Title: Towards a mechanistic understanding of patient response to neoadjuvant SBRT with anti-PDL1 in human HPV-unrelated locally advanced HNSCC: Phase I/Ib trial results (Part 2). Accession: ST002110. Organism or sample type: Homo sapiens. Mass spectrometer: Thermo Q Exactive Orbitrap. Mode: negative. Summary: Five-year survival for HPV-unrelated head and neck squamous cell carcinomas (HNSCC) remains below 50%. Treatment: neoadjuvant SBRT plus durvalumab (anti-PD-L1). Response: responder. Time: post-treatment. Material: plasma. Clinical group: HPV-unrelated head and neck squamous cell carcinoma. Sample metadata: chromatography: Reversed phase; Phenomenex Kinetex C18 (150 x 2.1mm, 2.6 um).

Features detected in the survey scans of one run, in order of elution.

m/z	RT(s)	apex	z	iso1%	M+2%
90.932	85	1.7e4	-	-	-
176.949	85	8.1e3	-	-	-
197.807	85	7.9e3	-	-	-
109.014	85	7.6e3	-	-	-
176.983	85	7.3e3	-	-	-
96.027	85	6.7e3	-	-	-
105.029	85	6.6e3	-	-	-
130.965	85	6.0e3	-	-	-
190.967	85	5.8e3	-	-	-
142.995	85	5.7e3	-	-	-
177.077	85	5.7e3	-	-	-
173.117	85	5.6e3	-	-	-
102.018	86	4.5e4	-	-	-
140.985	86	4.0e4	-	-	-
299.802	86	1.8e4	-	-	-
264.836	86	7.7e3	-	-	-
230.982	86	5.7e3	-	-	-
132.029	86	1.5e4	-	-	-
67.029	86	1.2e4	-	-	-
131.035	86	1.2e4	-	-	-
107.011	86	1.1e4	-	-	-
104.010	86	8.1e3	-	-	-
210.958	86	7.7e3	-	-	-
120.953	86	6.0e3	-	-	-
180.972	86	5.9e3	-	-	-
169.976	86	4.9e3	-	-	-
116.034	87	6.0e4	-	-	-
76.986	87	5.2e4	-	-	-
115.002	87	1.7e4	-	-	-
348.001	87	1.4e4	-	-	-
222.955	87	1.0e4	-	-	-
129.018	87	9.9e3	-	-	-
118.013	87	9.5e3	-	-	-
98.954	87	9.3e3	-	-	-
154.946	87	9.1e3	-	-	-
130.058	87	7.4e3	-	-	-
180.965	87	7.1e3	-	-	-
159.040	87	6.9e3	-	-	-
130.094	87	5.4e3	-	-	-
243.909	87	1.0e4	-	-	-
266.834	87	7.5e3	-	-	-
152.938	87	6.2e3	-	-	-
154.025	87	6.2e3	-	-	-
146.071	87	6.0e3	-	-	-
144.029	87	5.3e3	-	-	-
288.936	88	5.9e3	-	-	-
204.944	88	6.7e3	-	-	-
124.998	88	6.6e3	-	-	-
192.077	88	4.9e3	-	-	-
289.937	89	5.9e3	-	-	-
86.006	89	5.4e3	-	-	-
150.937	89	5.4e3	-	-	-
145.050	89	1.3e4	-	-	-
94.040	90	7.2e3	-	-	-
118.898	90	5.1e3	-	-	-
98.011	90	7.4e3	-	-	-
319.050	91	6.8e3	-	-	-
200.880	91	6.5e3	-	-	-
93.033	91	5.9e3	-	-	-
140.001	91	5.5e3	-	-	-
232.973	91	4.6e3	-	-	-
151.039	91	3.8e4	-	-	-
115.002	91	1.4e4	-	-	-
131.035	91	1.1e4	-	-	-
168.948	91	5.5e3	-	-	-
197.045	92	1.3e4	-	-	-
139.039	92	8.2e3	-	-	-
187.987	92	5.8e3	-	-	-
230.982	92	5.7e3	-	-	-
239.077	92	5.4e3	-	-	-
129.018	94	9.7e3	-	-	-
188.985	94	1.8e5	1	5	4
115.002	94	1.7e4	-	-	-
196.943	94	1.3e4	-	-	-
108.936	94	1.3e4	-	-	-
283.264	94	1.3e4	-	-	-
155.960	94	9.9e3	-	-	-
96.976	94	9.0e3	-	-	-
109.028	94	8.5e3	-	-	-
165.836	94	8.4e3	-	-	-
163.839	94	8.1e3	-	-	-
161.979	94	7.1e3	-	-	-
176.949	94	6.9e3	-	-	-
134.046	94	6.3e3	-	-	-
213.149	94	6.0e3	-	-	-
176.046	94	5.9e3	-	-	-
119.060	95	5.1e3	-	-	-
131.035	95	1.2e4	-	-	-
175.951	95	5.4e3	-	-	-
116.948	95	5.3e3	-	-	-
391.021	95	5.0e3	-	-	-
218.959	95	4.6e3	-	-	-
248.924	95	9.5e3	-	-	-
172.976	95	6.2e3	-	-	-
145.050	96	1.3e4	-	-	-
150.953	96	1.1e4	-	-	-
109.014	96	6.6e3	-	-	-
205.072	96	5.6e3	-	-	-
162.055	96	4.8e3	-	-	-
118.965	96	1.2e5	-	-	-
